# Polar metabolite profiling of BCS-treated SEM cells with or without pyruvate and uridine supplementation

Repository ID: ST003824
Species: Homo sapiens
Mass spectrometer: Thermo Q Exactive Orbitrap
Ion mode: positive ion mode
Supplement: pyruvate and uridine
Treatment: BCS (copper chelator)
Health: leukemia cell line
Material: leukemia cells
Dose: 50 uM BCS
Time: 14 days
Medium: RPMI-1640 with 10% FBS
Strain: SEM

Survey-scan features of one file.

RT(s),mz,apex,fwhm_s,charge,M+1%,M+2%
195,128.070,1.5e5,23,-,-,-
195,120.065,1.2e5,23,-,-,-
195,136.087,1.1e5,19,-,-,-
195,125.096,1.1e5,47,-,-,-
195,631.024,6.8e4,15,-,-,-
195,286.128,6.6e4,16,-,-,-
195,121.086,6.5e4,26,-,-,-
195,152.128,6.0e4,34,-,-,-
195,304.247,5.8e4,21,-,-,-
195,151.111,5.0e4,10,-,-,-
195,233.174,4.9e4,47,-,-,-
195,123.117,4.5e4,18,-,-,-
195,133.101,4.3e4,56,-,-,-
195,339.343,4.1e4,11,-,-,-
197,97.076,2.2e5,12,-,-,-
197,313.102,1.4e5,16,-,-,-
197,472.913,9.6e4,19,-,-,-
197,263.096,8.1e4,16,-,-,-
197,270.154,7.9e4,38,-,-,-
197,200.091,6.1e4,26,-,-,-
197,248.169,4.3e4,13,-,-,-
197,759.213,3.8e4,18,-,-,-
198,498.878,5.7e5,25,1,20,28
198,188.128,4.0e5,33,-,-,-
198,250.093,1.4e5,13,-,-,-
198,942.812,1.1e5,15,1,40,49
198,141.066,6.6e4,51,-,-,-
198,325.101,6.3e4,24,-,-,-
198,285.205,4.8e4,15,-,-,-
200,124.112,1.4e5,33,-,-,-
200,913.842,9.4e4,24,-,-,-
200,926.817,8.8e4,22,-,-,-
200,594.039,7.3e4,18,-,-,-
200,239.175,6.8e4,16,-,-,-
200,188.091,6.3e4,39,-,-,-
200,174.148,6.1e4,28,-,-,-
200,124.075,5.9e4,21,-,-,-
200,164.067,5.4e4,18,-,-,-
200,663.020,5.1e4,9,-,-,-
200,400.253,4.6e4,10,-,-,-
200,71.085,3.8e4,24,-,-,-
201,240.086,2.5e5,19,-,-,-
201,270.102,1.0e5,78,-,-,-
201,932.827,7.4e4,12,-,-,-
201,148.097,7.4e4,24,-,-,-
201,187.071,6.4e4,10,-,-,-
201,255.075,6.1e4,78,-,-,-
201,184.038,5.7e4,91,-,-,-
201,162.076,5.4e4,16,-,-,-
201,270.115,5.3e4,64,-,-,-
201,311.185,5.0e4,15,-,-,-
201,140.070,4.2e4,13,-,-,-
201,832.235,4.1e4,9,-,-,-
203,243.111,1.4e5,18,-,-,-
203,97.652,8.3e4,9,-,-,-
204,912.841,3.0e5,24,-,-,-
204,154.086,8.6e4,88,-,-,-
204,368.423,5.7e4,104,-,-,-
204,601.052,4.7e4,9,-,-,-
204,290.122,4.5e4,13,-,-,-
204,167.033,4.3e4,15,-,-,-
206,881.869,2.9e5,19,-,-,-
206,894.844,2.7e5,19,1,41,-
206,911.846,2.5e5,24,-,-,-
206,484.899,2.3e5,31,-,-,-
206,662.017,1.5e5,24,-,-,-
206,147.076,1.3e5,16,-,-,-
206,613.991,1.2e5,24,-,-,-
206,469.905,1.1e5,25,-,-,-
206,272.060,6.0e4,12,-,-,-
206,242.062,5.4e4,10,-,-,-
206,279.179,5.2e4,69,-,-,-
206,883.866,5.1e4,13,-,-,-
206,283.189,4.9e4,42,-,-,-
206,531.407,4.7e4,81,-,-,-
206,902.850,4.1e4,12,-,-,-
206,916.827,4.1e4,7,-,-,-
207,253.128,1.2e5,37,-,-,-
207,900.853,1.2e5,19,-,-,-
207,187.107,7.2e4,15,-,-,-
207,327.046,6.7e4,10,-,-,-
207,448.231,6.2e4,66,-,-,-
207,344.226,6.2e4,56,-,-,-
207,528.910,6.0e4,18,-,-,-
207,170.044,4.5e4,13,-,-,-
209,532.014,3.2e5,18,1,21,-
209,599.055,3.0e5,24,1,28,-
209,253.104,2.7e5,99,-,-,-
209,136.061,2.3e5,19,-,-,-
209,347.143,1.9e5,13,-,-,-
209,125.107,7.5e4,21,-,-,-
209,164.143,7.1e4,84,-,-,-
209,252.997,6.4e4,74,-,-,-
209,344.205,5.9e4,87,-,-,-
209,97.101,5.3e4,7,-,-,-
209,255.097,4.8e4,12,-,-,-
209,272.185,4.7e4,37,-,-,-
209,206.102,4.4e4,12,-,-,-
210,905.888,2.3e5,27,-,-,-
210,243.054,1.9e5,82,-,-,-
210,444.378,1.4e5,99,-,-,-
210,721.501,1.1e5,68,1,65,-
210,461.357,9.6e4,93,-,-,-
210,615.987,7.7e4,22,-,-,-
210,158.190,7.1e4,13,-,-,-
210,207.017,6.7e4,97,-,-,-
210,328.108,5.3e4,16,-,-,-
210,137.096,5.2e4,120,-,-,-
210,144.102,4.4e4,10,-,-,-
210,283.174,4.3e4,40,-,-,-
212,896.841,1.0e5,22,-,-,-
212,147.091,9.9e4,27,-,-,-
212,515.411,7.8e4,78,-,-,-
212,169.060,7.7e4,15,-,-,-
212,648.457,7.3e4,245,-,-,-
212,548.009,6.2e4,19,-,-,-
212,186.076,5.8e4,35,-,-,-
212,476.004,5.6e4,7,-,-,-
212,365.205,5.6e4,73,-,-,-
212,239.066,5.5e4,67,-,-,-
212,326.252,5.4e4,44,-,-,-
212,198.076,5.0e4,42,-,-,-
212,137.046,4.7e4,16,-,-,-
212,384.293,4.5e4,22,-,-,-
212,457.302,4.3e4,10,-,-,-
212,256.154,3.9e4,37,-,-,-
213,882.865,1.5e5,19,-,-,-
213,97.652,1.2e5,13,-,-,-
213,201.087,1.2e5,12,-,-,-
213,907.886,1.0e5,21,-,-,-
213,73.065,8.7e4,67,-,-,-
213,529.014,8.3e4,13,-,-,-
213,272.137,7.1e4,70,-,-,-
213,259.128,6.6e4,22,-,-,-
213,327.076,6.5e4,57,-,-,-
213,204.123,6.0e4,22,-,-,-
213,158.081,4.8e4,33,-,-,-
213,705.578,4.4e4,15,-,-,-
214,167.081,3.3e5,21,-,-,-
214,139.050,2.2e5,24,-,-,-
214,290.086,1.5e5,15,-,-,-
214,121.039,1.3e5,19,-,-,-
214,906.890,1.1e5,22,-,-,-
214,393.063,8.0e4,15,-,-,-
214,681.475,7.8e4,106,-,-,-
214,271.044,7.6e4,15,-,-,-
214,97.101,6.9e4,16,-,-,-
214,533.442,6.8e4,103,-,-,-
214,139.988,5.9e4,83,-,-,-
214,775.596,5.7e4,10,-,-,-
214,559.995,5.7e4,28,-,-,-
214,267.195,5.4e4,95,-,-,-
214,485.902,5.4e4,10,-,-,-
214,297.241,5.2e4,86,-,-,-
216,523.954,2.8e5,25,1,25,-
216,315.087,1.1e5,13,-,-,-
216,454.923,7.6e4,21,-,-,-
216,434.332,5.2e4,84,-,-,-
216,146.027,5.1e4,29,-,-,-
216,165.113,4.9e4,26,-,-,-
216,526.431,4.0e4,22,-,-,-
217,385.047,1.1e5,26,-,-,-
217,194.084,1.0e5,28,-,-,-
217,109.076,8.4e4,19,-,-,-
217,230.247,7.1e4,21,-,-,-
217,214.071,6.8e4,24,-,-,-
217,95.060,6.2e4,12,-,-,-
217,87.044,5.5e4,18,-,-,-
217,283.078,5.1e4,70,-,-,-
219,152.070,4.3e5,13,-,-,-
219,381.019,2.8e5,24,-,-,-
219,214.090,1.9e5,85,-,-,-
219,146.117,1.4e5,18,-,-,-
219,302.049,1.2e5,15,-,-,-
219,134.060,8.9e4,16,-,-,-
219,422.976,8.0e4,51,-,-,-
219,442.910,7.1e4,62,-,-,-
219,116.070,6.8e4,87,-,-,-
219,294.226,5.1e4,34,-,-,-
219,368.262,4.7e4,13,-,-,-
219,235.169,4.2e4,22,-,-,-
219,148.097,4.1e4,15,-,-,-
220,846.895,5.5e5,18,1,40,25
220,113.071,4.3e5,15,-,-,-
220,111.055,1.5e5,18,-,-,-
220,131.034,8.8e4,10,-,-,-
220,359.107,7.9e4,15,-,-,-
220,377.143,7.5e4,19,-,-,-
220,403.303,7.1e4,183,-,-,-
220,193.002,7.1e4,47,-,-,-
220,174.112,5.8e4,52,-,-,-
220,488.006,4.8e4,21,-,-,-
220,71.084,4.2e4,127,-,-,-
220,115.050,3.7e4,12,-,-,-
222,213.098,2.9e5,106,-,-,-
222,168.065,2.1e5,18,-,-,-
222,235.007,1.1e5,10,-,-,-
222,269.046,1.0e5,7,-,-,-
222,242.284,1.0e5,40,-,-,-
222,279.179,6.3e4,12,-,-,-
